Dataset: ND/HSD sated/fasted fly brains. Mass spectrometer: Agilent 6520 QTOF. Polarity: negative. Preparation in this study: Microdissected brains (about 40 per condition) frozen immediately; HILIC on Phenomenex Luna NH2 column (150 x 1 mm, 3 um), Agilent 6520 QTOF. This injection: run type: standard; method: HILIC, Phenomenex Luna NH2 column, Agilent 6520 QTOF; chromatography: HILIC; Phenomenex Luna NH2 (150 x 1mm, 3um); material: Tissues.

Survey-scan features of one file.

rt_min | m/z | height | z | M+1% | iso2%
30.76 | 209.070 | 7.5e2 | - | - | -
30.78 | 214.912 | 1.0e3 | - | - | -
30.78 | 235.180 | 7.2e2 | - | - | -
30.78 | 152.931 | 6.8e2 | - | - | -
30.81 | 441.875 | 8.2e2 | - | - | -
30.81 | 416.876 | 8.0e2 | - | - | -
30.81 | 364.893 | 6.5e2 | - | - | -
30.81 | 314.907 | 6.3e2 | - | - | -
30.81 | 794.006 | 6.2e2 | - | - | -
30.83 | 285.047 | 1.5e3 | - | - | -
30.83 | 257.925 | 1.5e3 | - | - | -
30.83 | 354.853 | 7.1e2 | - | - | -
30.83 | 345.011 | 6.9e2 | - | - | -
30.83 | 538.943 | 6.5e2 | - | - | -
30.85 | 311.904 | 9.4e2 | - | - | -
30.85 | 287.909 | 8.6e2 | - | - | -
30.85 | 137.937 | 6.3e2 | - | - | -
30.86 | 214.914 | 9.5e2 | - | - | -
30.86 | 417.070 | 8.4e2 | - | - | -
30.88 | 358.879 | 7.9e2 | - | - | -
30.88 | 260.920 | 7.7e2 | - | - | -
30.88 | 330.914 | 7.5e2 | - | - | -
30.88 | 379.908 | 7.0e2 | - | - | -
30.88 | 293.178 | 6.2e2 | - | - | -
30.90 | 235.183 | 7.8e2 | - | - | -
30.93 | 150.935 | 8.5e2 | - | - | -
30.93 | 272.884 | 7.2e2 | - | - | -
30.93 | 312.984 | 6.6e2 | - | - | -
30.96 | 209.068 | 7.5e2 | - | - | -
30.98 | 194.938 | 1.1e3 | - | - | -
30.98 | 958.978 | 6.3e2 | - | - | -
31.00 | 439.878 | 9.9e2 | - | - | -
31.00 | 247.048 | 7.0e2 | - | - | -
31.01 | 235.180 | 7.7e2 | - | - | -
31.01 | 165.020 | 7.6e2 | - | - | -
31.03 | 442.873 | 7.4e2 | - | - | -
31.03 | 120.040 | 6.8e2 | - | - | -
31.05 | 233.044 | 8.1e2 | - | - | -
31.05 | 434.974 | 6.7e2 | - | - | -
31.06 | 638.789 | 9.4e2 | - | - | -
31.06 | 1031.980 | 7.1e2 | - | - | -
31.06 | 374.856 | 6.6e2 | - | - | -
31.06 | 212.912 | 6.2e2 | - | - | -
31.08 | 194.903 | 6.4e2 | - | - | -
31.10 | 656.792 | 1.1e3 | - | - | -
31.10 | 413.878 | 9.7e2 | - | - | -
31.10 | 260.917 | 8.4e2 | - | - | -
31.13 | 501.842 | 7.8e2 | - | - | -
31.15 | 120.035 | 6.3e2 | - | - | -
31.15 | 1016.990 | 6.3e2 | - | - | -
31.16 | 439.875 | 1.4e3 | - | - | -
31.16 | 253.019 | 1.1e3 | - | - | -
31.16 | 214.912 | 8.2e2 | - | - | -
31.18 | 199.172 | 6.6e2 | - | - | -
31.18 | 612.784 | 6.1e2 | - | - | -
31.20 | 196.902 | 7.8e2 | - | - | -
31.21 | 442.867 | 6.8e2 | - | - | -
31.23 | 490.799 | 6.6e2 | - | - | -
31.23 | 596.815 | 6.5e2 | - | - | -
31.26 | 285.049 | 1.3e3 | - | - | -
31.26 | 434.970 | 9.4e2 | - | - | -
31.26 | 415.874 | 9.3e2 | - | - | -
31.30 | 330.917 | 8.1e2 | - | - | -
31.31 | 314.901 | 7.0e2 | - | - | -
31.33 | 353.856 | 6.7e2 | - | - | -
31.36 | 984.003 | 1.0e3 | - | - | -
31.38 | 260.918 | 9.2e2 | - | - | -
31.40 | 259.923 | 1.0e3 | - | - | -
31.40 | 413.824 | 9.4e2 | - | - | -
31.40 | 441.872 | 8.8e2 | - | - | -
31.40 | 312.988 | 6.1e2 | - | - | -
31.41 | 807.993 | 8.4e2 | - | - | -
31.43 | 501.843 | 7.3e2 | - | - | -
31.43 | 655.789 | 6.3e2 | - | - | -
31.45 | 249.027 | 8.1e2 | - | - | -
31.45 | 538.946 | 6.6e2 | - | - | -
31.46 | 318.886 | 1.1e3 | 1 | 28 | -
31.46 | 580.814 | 9.6e2 | - | - | -
31.46 | 314.906 | 6.6e2 | - | - | -
31.48 | 520.848 | 9.1e2 | - | - | -
31.50 | 356.992 | 1.1e3 | - | - | -
31.50 | 194.939 | 9.0e2 | - | - | -
31.50 | 311.904 | 6.5e2 | - | - | -
31.53 | 247.050 | 9.0e2 | - | - | -
31.53 | 594.776 | 7.9e2 | - | - | -
31.53 | 233.043 | 7.4e2 | - | - | -
31.53 | 682.787 | 7.0e2 | - | - | -
31.55 | 314.900 | 7.8e2 | - | - | -
31.55 | 141.016 | 6.2e2 | - | - | -
31.56 | 441.871 | 8.2e2 | - | - | -
31.56 | 199.168 | 7.0e2 | - | - | -
31.56 | 364.890 | 6.4e2 | - | - | -
31.58 | 330.917 | 8.8e2 | - | - | -
31.58 | 612.787 | 6.1e2 | - | - | -
31.60 | 177.041 | 1.2e3 | - | - | -
31.60 | 249.021 | 8.7e2 | - | - | -
31.60 | 235.180 | 7.3e2 | - | - | -
31.60 | 339.896 | 6.8e2 | - | - | -
31.60 | 199.172 | 6.5e2 | - | - | -
31.61 | 121.032 | 8.2e2 | - | - | -
31.61 | 413.874 | 7.4e2 | - | - | -
31.61 | 374.851 | 6.3e2 | - | - | -
31.63 | 354.855 | 7.7e2 | - | - | -
31.63 | 150.938 | 7.3e2 | - | - | -
31.63 | 271.086 | 6.4e2 | - | - | -
31.63 | 313.906 | 6.2e2 | - | - | -
31.65 | 120.038 | 1.2e3 | - | - | -
31.66 | 253.020 | 9.8e2 | - | - | -
31.70 | 214.914 | 1.0e3 | - | - | -
31.70 | 442.873 | 6.2e2 | - | - | -
31.71 | 288.909 | 1.7e3 | - | - | -
31.71 | 501.838 | 7.3e2 | - | - | -
31.73 | 196.905 | 9.1e2 | - | - | -
31.75 | 435.084 | 1.3e3 | - | - | -
31.75 | 138.938 | 7.9e2 | - | - | -
31.75 | 150.935 | 7.7e2 | - | - | -
31.80 | 415.868 | 7.4e2 | - | - | -
31.80 | 622.820 | 7.4e2 | 1 | 46 | -
31.81 | 192.903 | 1.3e3 | - | - | -
31.81 | 1010.027 | 9.2e2 | - | - | -
31.81 | 312.985 | 8.9e2 | - | - | -
31.81 | 317.890 | 6.8e2 | - | - | -
31.81 | 448.985 | 6.6e2 | - | - | -
31.81 | 706.995 | 6.2e2 | - | - | -
31.83 | 441.873 | 7.6e2 | - | - | -
31.85 | 272.879 | 6.5e2 | - | - | -
31.86 | 274.880 | 1.4e3 | - | - | -
31.86 | 380.902 | 1.1e3 | - | - | -
31.86 | 417.071 | 6.7e2 | - | - | -
31.88 | 115.077 | 9.1e2 | - | - | -
31.90 | 150.941 | 7.2e2 | - | - | -
31.91 | 212.915 | 7.8e2 | - | - | -
31.93 | 288.909 | 1.8e3 | - | - | -
31.93 | 247.050 | 1.2e3 | - | - | -
31.96 | 1034.991 | 1.2e3 | - | - | -
31.96 | 969.001 | 9.2e2 | - | - | -
31.96 | 227.202 | 6.7e2 | - | - | -
31.98 | 958.971 | 8.8e2 | - | - | -
31.98 | 314.901 | 8.1e2 | - | - | -
31.98 | 499.841 | 7.6e2 | - | - | -
31.98 | 168.965 | 7.5e2 | - | - | -
32.00 | 520.853 | 6.8e2 | - | - | -
32.00 | 176.930 | 6.6e2 | - | - | -
32.00 | 1016.990 | 6.2e2 | - | - | -
32.01 | 171.139 | 1.2e3 | - | - | -
32.01 | 209.068 | 9.0e2 | - | - | -
32.01 | 129.092 | 6.3e2 | - | - | -
32.03 | 318.885 | 1.4e3 | - | - | -
32.03 | 502.838 | 6.4e2 | - | - | -
32.05 | 233.924 | 1.8e3 | - | - | -
32.05 | 399.861 | 7.3e2 | - | - | -
32.06 | 415.874 | 9.9e2 | - | - | -
32.06 | 150.938 | 8.8e2 | - | - | -
32.06 | 235.179 | 8.7e2 | - | - | -
32.06 | 138.936 | 7.0e2 | - | - | -
32.08 | 352.855 | 1.7e3 | 1 | 25 | -
32.10 | 370.868 | 1.4e3 | - | - | -
32.10 | 116.963 | 1.3e3 | - | - | -
32.10 | 356.996 | 1.3e3 | - | - | -
32.11 | 413.822 | 1.1e3 | - | - | -
32.11 | 314.904 | 7.9e2 | - | - | -
32.11 | 138.019 | 7.1e2 | - | - | -
32.11 | 173.077 | 6.7e2 | - | - | -
32.13 | 312.905 | 1.6e3 | - | - | -
32.13 | 352.857 | 1.5e3 | - | - | -
32.15 | 579.815 | 1.1e3 | - | - | -
32.15 | 413.876 | 9.6e2 | - | - | -
32.15 | 605.995 | 7.1e2 | - | - | -
32.16 | 257.925 | 1.3e3 | - | - | -
32.16 | 656.793 | 1.0e3 | 1 | 55 | 40
32.16 | 520.845 | 9.5e2 | - | - | -
32.16 | 364.888 | 7.1e2 | - | - | -
32.18 | 318.888 | 1.4e3 | - | - | -
32.18 | 287.911 | 8.2e2 | - | - | -
32.18 | 312.980 | 7.3e2 | - | - | -
32.18 | 374.853 | 6.8e2 | - | - | -
32.20 | 283.264 | 1.4e3 | - | - | -
32.20 | 249.019 | 1.0e3 | - | - | -
32.20 | 235.181 | 8.1e2 | - | - | -
32.21 | 259.919 | 1.0e3 | - | - | -
32.21 | 1042.037 | 8.1e2 | - | - | -
32.23 | 194.937 | 1.4e3 | - | - | -
32.23 | 499.843 | 8.8e2 | - | - | -
32.25 | 285.047 | 1.5e3 | - | - | -
32.25 | 358.878 | 7.6e2 | - | - | -
32.25 | 209.933 | 7.4e2 | - | - | -
32.25 | 311.904 | 7.2e2 | - | - | -
32.25 | 448.984 | 6.5e2 | - | - | -
32.28 | 312.908 | 1.3e3 | - | - | -
32.30 | 364.893 | 6.2e2 | - | - | -
32.31 | 212.911 | 7.8e2 | - | - | -
32.31 | 312.987 | 7.0e2 | - | - | -
32.33 | 234.923 | 1.3e3 | - | - | -
32.33 | 253.021 | 1.1e3 | - | - | -
32.40 | 199.171 | 7.2e2 | - | - | -
32.41 | 114.927 | 7.0e2 | - | - | -
32.45 | 121.030 | 8.5e2 | - | - | -
32.46 | 150.935 | 1.1e3 | - | - | -
32.46 | 330.916 | 8.4e2 | - | - | -
32.46 | 399.863 | 8.0e2 | - | - | -
